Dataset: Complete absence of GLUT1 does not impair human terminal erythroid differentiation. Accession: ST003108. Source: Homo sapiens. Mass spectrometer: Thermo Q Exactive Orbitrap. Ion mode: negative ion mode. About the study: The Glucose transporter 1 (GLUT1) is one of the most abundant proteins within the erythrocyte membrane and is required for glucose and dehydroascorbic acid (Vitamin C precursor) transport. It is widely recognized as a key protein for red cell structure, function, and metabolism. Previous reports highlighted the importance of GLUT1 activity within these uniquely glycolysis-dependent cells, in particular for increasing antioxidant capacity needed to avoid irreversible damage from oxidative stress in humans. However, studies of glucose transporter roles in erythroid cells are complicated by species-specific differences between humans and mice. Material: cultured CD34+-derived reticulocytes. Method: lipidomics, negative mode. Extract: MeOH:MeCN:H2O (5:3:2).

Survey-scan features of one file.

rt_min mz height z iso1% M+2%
4.76 142.9431 1.9e4 - - -
4.76 738.5087 1.5e4 - - -
4.76 832.5121 1.4e4 - - -
4.76 161.0994 1.4e4 - - -
4.76 1160.1687 1.1e4 - - -
4.76 234.9204 1.0e4 - - -
4.77 226.9943 5.5e4 - - -
4.77 183.0040 3.3e4 - - -
4.77 178.9442 1.4e4 - - -
4.77 158.9677 1.1e4 - - -
4.78 199.8966 6.8e4 - - -
4.78 272.8836 2.2e4 - - -
4.78 202.8900 1.6e4 - - -
4.78 242.0054 1.0e4 - - -
4.78 137.0233 9.7e3 - - -
4.78 196.0974 9.4e3 - - -
4.78 212.1288 8.8e3 - - -
4.79 196.9010 1.5e5 - - -
4.79 231.0872 7.8e4 - - -
4.79 274.8795 7.1e4 - - -
4.79 201.8923 6.3e4 - - -
4.79 354.8522 3.0e4 - - -
4.79 141.0192 2.1e4 - - -
4.79 247.0823 1.6e4 - - -
4.79 275.8790 1.3e4 - - -
4.79 965.5171 8.7e3 - - -
4.79 277.8744 1.1e5 - - -
4.79 278.8713 5.8e4 - - -
4.79 482.2547 5.4e4 2 58 -
4.79 159.0653 3.1e4 - - -
4.79 197.9009 2.5e4 - - -
4.79 352.8562 2.1e4 - - -
4.79 490.2524 1.6e4 - - -
4.79 182.9495 1.3e4 - - -
4.79 261.0981 1.1e4 - - -
4.79 279.8711 1.1e4 - - -
4.79 158.9813 1.1e4 - - -
4.79 214.1526 1.1e4 - - -
4.79 334.8461 1.0e4 - - -
4.79 331.9954 9.9e3 - - -
4.79 253.1444 9.9e3 - - -
4.79 189.0397 9.2e3 - - -
4.80 380.2576 7.0e4 1 22 -
4.80 376.2260 5.7e4 1 28 -
4.80 221.0608 2.9e4 - - -
4.80 131.0338 2.5e4 - - -
4.80 263.0717 2.5e4 - - -
4.80 411.0240 1.4e4 - - -
4.80 406.2730 1.3e4 - - -
4.80 185.0449 1.2e4 - - -
4.80 239.1651 9.3e3 - - -
4.81 221.0244 1.2e5 - - -
4.81 836.5451 3.5e4 1 55 -
4.81 410.9874 2.4e4 - - -
4.81 263.0354 2.2e4 - - -
4.81 331.9591 2.1e4 - - -
4.81 247.0175 1.9e4 - - -
4.81 1069.5731 1.9e4 - - -
4.81 1069.3219 1.8e4 2 82 -
4.81 340.9407 1.7e4 - - -
4.81 203.0555 1.5e4 - - -
4.81 215.0557 9.4e3 - - -
4.81 209.1542 9.1e3 - - -
4.81 243.1964 8.9e3 - - -
4.81 301.2022 8.5e3 - - -
4.82 328.9845 3.4e4 - - -
4.82 1222.3699 2.8e4 - - -
4.82 838.5604 2.8e4 1 59 -
4.82 808.5142 2.1e4 1 41 -
4.82 1222.6566 1.9e4 - - -
4.82 834.5298 1.8e4 1 75 -
4.82 217.9007 1.6e4 - - -
4.82 1222.2269 1.3e4 - - -
4.82 878.1255 1.1e4 - - -
4.82 164.8882 1.1e4 - - -
4.82 267.1967 1.1e4 - - -
4.82 950.1663 1.1e4 - - -
4.82 253.1808 9.1e3 - - -
4.82 375.1662 7.7e3 - - -
4.82 246.9811 4.1e4 - - -
4.82 179.0133 3.5e4 - - -
4.82 141.0213 1.4e4 - - -
4.82 217.0713 1.2e4 - - -
4.82 355.9202 9.1e3 - - -
4.82 297.2799 8.5e3 - - -
4.82 232.0613 7.8e3 - - -
4.83 329.0208 1.7e4 - - -
4.83 352.9457 1.6e4 - - -
4.83 162.9389 9.7e3 - - -
4.83 434.9486 9.7e3 - - -
4.83 263.1653 9.6e3 - - -
4.84 286.9739 1.2e4 - - -
4.84 289.9484 1.0e4 - - -
4.84 819.1574 9.0e3 - - -
4.84 413.9619 8.8e3 - - -
4.84 167.0369 8.8e3 - - -
4.84 334.9335 7.6e3 - - -
4.84 803.1058 1.2e4 - - -
4.85 270.9426 1.1e4 - - -
4.85 254.2206 9.1e3 - - -
4.85 239.1400 6.9e3 - - -
4.85 283.2479 6.9e3 - - -
4.86 249.9557 9.9e3 - - -
4.86 204.9701 7.8e3 - - -
4.86 283.2582 1.1e4 - - -
4.87 282.9577 2.4e4 - - -
4.87 364.9609 1.2e4 - - -
4.87 395.2439 1.1e4 - - -
4.87 192.9107 7.7e3 - - -
4.87 180.0658 7.3e3 - - -
4.87 367.9353 7.1e3 - - -
4.89 141.0215 8.1e3 - - -
4.89 285.9324 1.2e4 - - -
4.90 167.0368 7.2e3 - - -
4.91 194.0816 8.7e3 - - -
4.91 308.9161 8.2e3 - - -
4.91 527.9704 7.2e3 - - -
4.91 142.9238 6.6e3 - - -
4.93 561.9080 8.1e3 - - -
4.93 195.0656 6.0e3 - - -
4.94 205.0864 6.9e3 - - -
4.94 255.2462 9.8e3 - - -
4.95 150.0080 5.9e3 - - -
4.95 200.1367 1.1e4 - - -
